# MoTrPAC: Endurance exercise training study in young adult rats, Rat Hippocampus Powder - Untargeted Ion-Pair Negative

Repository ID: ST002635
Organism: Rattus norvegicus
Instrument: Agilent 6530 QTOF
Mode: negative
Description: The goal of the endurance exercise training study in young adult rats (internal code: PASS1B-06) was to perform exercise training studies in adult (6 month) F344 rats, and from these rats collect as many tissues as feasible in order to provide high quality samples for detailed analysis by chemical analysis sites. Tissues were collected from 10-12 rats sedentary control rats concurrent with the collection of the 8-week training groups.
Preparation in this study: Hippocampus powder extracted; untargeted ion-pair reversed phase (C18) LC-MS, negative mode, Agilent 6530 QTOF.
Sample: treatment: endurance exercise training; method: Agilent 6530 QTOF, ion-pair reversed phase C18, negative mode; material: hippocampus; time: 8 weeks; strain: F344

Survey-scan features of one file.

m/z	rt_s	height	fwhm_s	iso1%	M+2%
738.177	147	1.1e3	6	-	-
565.031	147	1.1e3	11	-	-
582.131	147	1.0e3	10	-	-
783.111	147	1.0e3	12	-	-
540.103	147	9.5e2	11	-	-
359.003	148	3.8e3	14	-	-
509.113	148	3.4e3	11	-	-
572.100	148	1.5e3	15	-	-
618.060	148	1.1e3	8	-	-
443.003	148	1.0e3	18	-	-
592.078	148	9.8e2	7	-	-
423.034	149	2.8e3	13	-	-
505.037	149	2.6e3	14	-	-
441.007	149	2.3e3	18	-	-
370.079	149	1.9e3	23	-	-
610.052	149	1.4e3	8	-	-
429.051	149	1.4e3	19	-	-
710.040	149	1.2e3	11	-	-
658.108	149	1.0e3	17	-	-
1079.937	149	1.0e3	18	-	-
134.048	150	2.1e3	10	-	-
483.054	150	1.3e3	18	-	-
516.991	150	1.1e3	16	-	-
476.964	150	1.1e3	9	-	-
540.973	151	1.1e3	7	-	-
630.036	151	9.7e2	9	-	-
538.990	152	1.6e3	9	-	-
656.953	152	1.4e3	13	-	-
494.069	152	9.3e2	8	-	-
523.011	153	1.5e3	10	-	-
627.014	153	1.3e3	7	-	-
703.001	154	1.2e3	11	-	-
714.958	154	1.2e3	12	-	-
644.990	154	9.4e2	13	-	-
217.003	155	2.2e3	18	-	-
456.995	155	1.5e3	13	-	-
580.986	155	1.3e3	14	-	-
720.975	155	1.3e3	8	-	-
374.994	155	1.2e3	14	-	-
732.932	155	1.1e3	7	-	-
734.932	155	9.9e2	12	-	-
650.934	155	9.1e2	8	-	-
556.970	156	2.8e3	20	29	53
638.972	156	2.3e3	13	-	-
632.957	156	9.4e2	15	-	-
234.975	156	9.3e2	12	-	-
398.979	156	8.9e2	6	-	-
722.966	156	8.9e2	8	-	-
381.010	157	1.4e3	16	-	-
545.012	157	1.2e3	8	-	-
796.961	157	9.8e2	16	-	-
463.011	158	2.5e3	16	-	-
480.985	158	1.7e3	19	-	-
511.951	158	1.4e3	6	-	-
622.975	158	1.3e3	9	-	-
658.942	158	1.2e3	11	-	-
614.924	158	1.1e3	9	-	-
552.883	158	1.0e3	14	-	-
478.981	158	9.7e2	8	-	-
422.997	158	9.4e2	19	-	-
299.008	159	1.2e3	12	-	-
529.921	159	1.1e3	6	-	-
562.988	159	1.0e3	13	-	-
532.922	159	9.7e2	8	-	-
692.908	159	9.2e2	7	-	-
474.968	160	1.8e3	18	-	-
574.945	160	1.5e3	11	-	-
505.000	160	1.0e3	17	-	-
756.938	160	9.6e2	10	-	-
498.981	160	9.0e2	15	-	-
392.965	160	9.0e2	18	-	-
616.918	160	9.0e2	10	-	-
482.982	163	9.4e2	16	-	-
680.962	163	8.9e2	19	-	-
216.854	167	2.5e3	64	-	-
632.883	167	9.3e2	4	-	-
982.013	171	2.9e3	26	-	-
805.985	171	1.1e3	14	-	-
1079.940	174	1.1e3	9	-	-
130.944	184	1.1e3	26	-	-
234.976	191	1.1e3	8	-	-
658.941	192	9.4e2	10	-	-
516.953	193	1.6e3	21	-	-
422.998	193	1.0e3	15	-	-
299.006	194	1.1e3	16	-	-
505.001	194	9.4e2	9	-	-
598.957	195	1.1e3	29	-	-
638.973	195	9.6e2	20	-	-
158.939	200	3.8e3	32	-	-
576.938	200	1.4e3	12	-	-
556.972	201	1.2e3	16	-	-
498.983	205	1.2e3	31	-	-
556.967	207	9.8e2	11	46	-
966.001	210	2.8e3	4	-	-
1062.017	210	2.1e3	4	-	-
1155.976	210	1.3e3	10	-	-
805.983	210	1.1e3	6	-	-
529.923	211	9.4e2	18	-	-
102.976	212	9.5e2	12	-	-
436.109	214	1.7e3	15	-	-
913.040	214	1.1e3	3	-	-
1067.047	215	1.8e3	15	-	-
522.061	215	9.3e2	5	-	-
500.081	217	1.0e3	32	-	-
700.047	218	9.7e2	9	-	-
639.081	218	9.3e2	7	-	-
349.019	220	1.4e3	25	-	-
478.099	220	1.3e3	16	-	-
185.972	220	1.2e3	19	-	-
267.074	221	1.6e3	17	-	-
351.014	221	1.4e3	14	-	-
247.973	221	1.0e3	23	-	-
617.099	221	9.7e2	18	-	-
243.977	222	1.5e3	18	-	-
346.013	222	1.2e3	18	-	-
415.129	222	1.2e3	15	-	-
165.960	222	1.1e3	15	-	-
228.961	222	9.9e2	9	-	-
181.977	223	1.4e3	19	-	-
371.000	223	9.3e2	19	-	-
293.098	224	1.1e3	9	-	-
133.924	226	1.2e3	16	-	-
535.153	226	9.5e2	19	-	-
184.972	228	3.5e3	20	-	-
315.081	228	3.1e3	28	23	-
100.934	229	3.6e3	20	-	-
98.025	229	1.5e3	12	-	-
516.048	234	1.2e3	14	-	-
900.011	236	8.9e2	9	56	-
515.045	237	1.5e3	9	-	-
678.064	237	1.2e3	29	-	-
700.046	238	1.4e3	9	56	-
522.064	238	1.2e3	8	-	-
353.029	239	2.3e3	10	-	-
337.063	239	1.4e3	26	-	-
537.027	239	1.2e3	12	-	-
538.031	239	1.1e3	13	-	-
909.034	239	9.8e2	10	68	55
540.036	239	9.1e2	10	-	-
718.019	240	1.2e3	9	-	-
723.027	240	9.4e2	9	-	-
1079.941	241	2.0e3	19	-	-
891.061	241	9.3e2	8	71	-
429.137	243	1.1e3	10	-	-
1038.933	243	1.1e3	26	41	-
449.154	244	1.1e3	8	-	-
199.851	245	1.3e3	6	-	-
102.976	245	1.1e3	8	-	-
1051.947	246	1.3e3	21	-	-
134.895	247	9.5e2	7	-	-
1080.943	247	8.9e2	18	-	-
130.945	248	1.2e3	8	-	-
194.907	248	1.0e3	6	-	-
117.929	248	9.3e2	7	-	-
217.003	248	9.1e2	7	-	-
158.939	249	3.9e3	10	-	-
1037.931	249	3.5e3	21	-	-
216.854	249	1.4e3	13	-	-
698.213	253	1.4e3	5	-	-
415.122	254	1.3e3	8	-	-
601.072	254	1.1e3	8	-	-
586.106	254	9.9e2	8	-	-
318.987	255	1.4e3	14	-	-
169.955	255	9.7e2	7	-	-
100.934	256	3.5e3	6	-	-
472.998	256	1.0e3	17	-	-
1053.030	256	9.7e2	17	-	-
229.960	256	9.0e2	7	-	-
320.988	257	1.9e3	11	-	-
622.002	257	1.4e3	8	-	-
144.977	257	1.0e3	14	-	-
643.984	257	1.0e3	17	51	-
113.926	257	8.9e2	11	-	-
1040.038	258	2.1e3	50	-	-
442.069	258	1.3e3	15	-	-
317.982	258	1.2e3	10	-	-
436.053	260	3.9e3	13	-	-
133.924	260	1.5e3	11	-	-
303.015	261	1.5e3	11	-	-
498.174	266	2.2e3	9	33	-
365.135	266	1.9e3	10	-	-
216.854	273	1.4e3	17	-	-
194.906	274	1.0e3	10	-	-
580.024	277	9.7e2	15	-	-
141.017	278	1.7e3	22	-	-
422.035	279	9.6e2	7	-	-
199.851	280	1.4e3	24	-	-
442.083	280	1.1e3	7	-	-
351.135	282	8.9e2	4	-	-
117.929	284	1.1e3	19	-	-
504.039	284	8.9e2	12	-	-
940.001	287	1.3e3	13	-	-
159.941	288	1.2e3	19	-	-
982.999	289	8.9e2	10	-	-
634.153	290	1.2e3	10	-	-
692.912	290	9.1e2	8	-	-
548.125	291	3.1e3	13	-	-
488.103	291	2.4e3	13	-	-
652.178	291	1.1e3	17	-	-
687.913	291	9.9e2	24	-	-
606.038	292	1.7e3	14	54	-
585.072	292	9.5e2	12	-	-
1013.155	292	8.9e2	9	-	-
975.207	293	3.0e3	10	51	-
645.089	293	1.7e3	14	-	-
627.018	293	1.1e3	17	-	-
620.137	293	9.1e2	19	-	-
569.104	294	3.4e3	13	-	-
428.027	295	3.9e3	14	-	-
603.041	295	1.3e3	14	-	-
234.977	295	1.2e3	23	-	-
130.945	296	2.4e3	50	-	-
660.052	296	1.4e3	15	-	-
997.190	296	1.3e3	13	-	-
447.922	297	9.5e2	36	-	-
429.948	298	1.1e3	13	-	-
570.104	299	8.9e2	14	-	-
134.895	302	1.1e3	43	-	-
573.967	304	9.6e2	23	-	-
456.998	305	1.0e3	9	-	-
365.919	306	1.3e3	31	-	-
529.925	307	1.6e3	37	-	-
556.970	307	1.3e3	24	-	-
118.925	308	1.8e3	15	-	-
291.990	309	1.3e3	13	-	-
543.021	310	1.6e3	13	-	-
474.967	311	1.0e3	49	-	-
742.146	312	1.0e3	6	-	-
933.157	312	9.8e2	11	-	-
544.978	313	2.5e3	13	-	-
557.984	313	1.5e3	13	-	-
558.992	313	1.5e3	12	-	-
940.001	313	1.2e3	22	-	-
891.113	314	3.0e3	9	29	16
467.036	314	1.8e3	9	-	-
913.097	314	1.6e3	8	36	-
560.990	314	9.0e2	18	-	-
102.976	315	2.6e3	27	-	-
201.957	315	1.2e3	11	-	-
511.953	315	1.1e3	13	-	-
629.923	315	9.4e2	7	-	-
566.962	315	9.2e2	11	-	-
1051.946	317	1.4e3	62	48	-
480.983	317	1.1e3	26	-	-
217.004	319	1.6e3	37	-	-
605.910	319	1.0e3	6	-	-
982.023	321	2.3e3	9	-	-
527.925	321	1.2e3	9	-	-
333.059	323	2.4e3	6	-	-
135.030	325	2.9e3	10	-	-
210.045	325	9.1e2	12	-	-
982.996	326	9.3e2	40	-	-
1079.940	328	1.9e3	18	49	-
241.013	328	1.3e3	7	-	-
600.891	329	1.1e3	5	-	-
595.935	331	2.4e3	4	-	-
449.973	331	1.5e3	7	-	-
435.959	332	4.0e3	8	16	-
547.084	332	3.3e3	5	23	-
417.948	332	2.5e3	10	-	-
447.959	332	2.0e3	4	-	-
469.037	332	1.9e3	5	-	-
517.974	332	1.7e3	8	-	-
659.017	332	1.1e3	3	-	-
792.939	332	1.1e3	6	-	-
695.967	332	9.7e2	5	-	-
1041.039	332	9.0e2	46	-	-
465.066	333	2.6e3	7	-	-
499.965	333	2.1e3	8	-	-
569.065	333	1.5e3	5	-	-
696.970	333	1.5e3	5	32	33
347.026	334	2.7e3	8	-	-
483.075	334	1.0e3	4	-	-
449.070	335	3.2e3	6	30	-
142.999	335	2.3e3	15	-	-
304.079	335	1.1e3	5	-	-
471.052	335	1.0e3	5	-	-
189.004	336	2.4e3	11	-	-
628.882	336	2.3e3	9	-	-
444.092	336	1.6e3	6	-	-
447.018	336	1.3e3	11	-	-
365.036	336	1.0e3	11	-	-
401.953	337	1.7e3	15	-	-
630.899	337	1.3e3	17	63	-
596.943	338	2.7e3	19	44	-
373.039	338	1.3e3	15	-	-
808.944	338	1.2e3	7	47	-
828.917	338	1.2e3	11	-	-
800.919	338	9.2e2	10	-	-
830.926	339	2.0e3	5	-	-
632.911	339	1.7e3	8	-	-
403.970	339	1.1e3	14	-	-
1096.025	339	9.7e2	13	-	-
351.057	341	2.3e3	7	-	-
895.983	341	2.0e3	6	36	-
721.963	341	1.2e3	11	-	-
897.994	341	1.1e3	8	45	-
565.035	341	9.8e2	13	-	-
723.977	342	2.1e3	7	-	-
112.989	342	2.0e3	8	-	-
115.004	342	1.9e3	6	-	-
99.009	342	1.8e3	8	-	-
645.122	342	1.6e3	11	-	-
722.962	342	1.4e3	7	-	-
738.203	343	2.5e3	6	39	-
422.927	343	2.1e3	19	27	-
647.137	343	2.0e3	10	-	-
141.018	343	1.3e3	5	-	-
538.020	343	1.2e3	4	-	-
174.016	343	1.2e3	11	-	-
796.974	343	1.1e3	14	-	-
111.009	343	1.0e3	9	-	-
1109.307	343	9.8e2	7	84	-
794.961	344	1.0e3	11	-	-
690.023	345	1.7e3	9	33	-
699.043	345	1.2e3	10	-	-
471.105	345	1.2e3	11	-	-
516.008	346	1.7e3	7	34	-
462.033	346	1.5e3	9	-	-
435.958	346	1.2e3	11	-	-
385.063	350	1.3e3	11	-	-
129.020	351	3.5e3	19	-	-
982.994	351	9.8e2	11	-	-
484.131	352	1.9e3	4	-	-
535.024	352	1.8e3	6	-	-
147.030	353	4.0e3	9	-	-
102.976	353	3.5e3	6	-	-
87.010	353	3.3e3	9	-	-
522.109	353	2.2e3	5	-	-
1135.334	353	2.1e3	8	37	-
367.052	353	1.7e3	8	-	-
540.118	353	1.6e3	4	-	-
1023.979	354	3.9e3	8	23	-
429.059	354	3.5e3	4	-	-
59.015	354	1.5e3	5	-	-
966.002	354	1.4e3	9	-	-
57.036	354	1.2e3	13	-	-
738.165	354	1.2e3	6	-	-
437.070	354	1.2e3	4	-	-
421.075	354	9.3e2	6	-	-
1112.022	355	1.0e3	7	-	-
1130.034	355	1.0e3	9	-	-
800.003	356	2.5e3	12	-	-
624.012	356	2.2e3	3	-	-
484.092	356	1.4e3	7	-	-
343.020	356	1.3e3	4	-	-
702.027	356	1.1e3	3	-	-
564.780	356	1.1e3	4	-	-
759.727	356	9.6e2	5	63	-
346.844	356	9.1e2	5	-	-
722.989	357	3.3e3	7	27	-
541.790	357	3.1e3	5	-	-
504.054	357	2.6e3	5	-	-
443.812	357	2.3e3	4	-	-
820.966	357	2.0e3	5	-	-
444.819	357	1.8e3	4	-	-
1017.969	357	1.6e3	7	-	-
778.023	357	1.4e3	4	-	-
602.029	357	1.1e3	4	-	-
790.653	357	1.0e3	5	-	-
835.931	357	9.3e2	5	-	-
446.821	357	9.0e2	6	-	-
888.630	358	3.4e3	4	-	-
684.831	358	3.2e3	4	-	-
510.859	358	2.5e3	8	-	-
512.834	358	2.2e3	4	-	-
414.859	358	2.0e3	4	-	-
737.742	358	1.4e3	4	-	-
196.952	358	1.4e3	4	-	-
610.813	358	1.3e3	4	-	-
635.772	358	1.1e3	4	-	-
294.929	358	1.1e3	6	-	-
485.082	358	1.0e3	4	-	-
388.065	359	2.3e3	5	-	-
608.837	359	1.7e3	6	-	-
722.778	359	1.5e3	5	-	-
804.789	359	9.3e2	5	-	-
526.824	360	3.9e3	13	-	-
618.162	360	3.6e3	5	-	-
314.905	360	2.9e3	10	-	-
716.140	360	2.5e3	4	-	-
688.072	360	1.7e3	5	-	-
897.978	360	1.4e3	14	-	-
590.092	360	1.4e3	4	-	-
934.073	360	1.3e3	5	-	-
428.848	361	2.3e3	11	-	-
216.929	361	1.5e3	9	-	-
611.145	361	1.5e3	12	-	-
836.097	361	1.2e3	6	-	-
728.794	362	2.3e3	9	-	-
762.731	362	1.1e3	8	-	-
646.783	363	3.1e3	9	-	-
434.865	363	1.7e3	11	-	-
858.704	363	1.0e3	11	-	-
848.754	364	1.6e3	7	-	-
956.679	364	1.1e3	10	-	-
330.872	364	9.1e2	9	-	-
962.695	365	1.3e3	9	-	-
548.808	365	9.6e2	9	-	-
864.719	366	2.5e3	7	-	-
